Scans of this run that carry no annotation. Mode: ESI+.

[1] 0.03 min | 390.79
148.90:999 166.67:383 259.50:45 260.48:121 278.63:607

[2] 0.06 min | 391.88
112.12:29 148.87:999 149.75:53 166.66:494 259.39:27 260.39:333 278.63:960

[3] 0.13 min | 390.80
148.88:999 166.66:546 260.39:168 278.64:606

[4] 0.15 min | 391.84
112.47:37 148.91:999 149.71:36 166.67:508 259.79:61 260.47:238 277.99:37 278.67:904 279.64:27

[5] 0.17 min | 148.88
42.79:96 92.29:200 104.97:53 120.54:45 129.80:308 130.78:227 131.70:104 148.87:999

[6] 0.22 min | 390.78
112.62:45 120.76:24 148.91:999 166.67:478 259.64:38 260.43:168 277.82:30 278.66:911

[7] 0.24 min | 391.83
112.29:48 148.89:999 149.71:45 165.98:44 166.69:594 260.33:319 278.63:997 279.72:22

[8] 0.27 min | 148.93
102.01:84 120.86:104 130.52:164 148.93:999

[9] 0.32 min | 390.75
112.33:30 148.89:999 166.68:604 260.40:200 278.66:663

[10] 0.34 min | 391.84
112.77:40 148.88:999 166.05:38 166.75:427 258.93:27 260.39:214 278.62:868

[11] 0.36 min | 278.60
148.77:999 166.09:194 166.80:187 168.85:21 178.16:61 196.75:98 204.02:101 204.76:301 236.80:74 243.07:60 259.69:363

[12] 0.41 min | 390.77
112.46:33 148.89:999 166.62:470 259.29:41 260.26:120 278.06:81 278.71:633

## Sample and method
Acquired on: LCQ Advantage
Treatment: taurolithocholic acid (TLCA)
Run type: medium control
Dataset: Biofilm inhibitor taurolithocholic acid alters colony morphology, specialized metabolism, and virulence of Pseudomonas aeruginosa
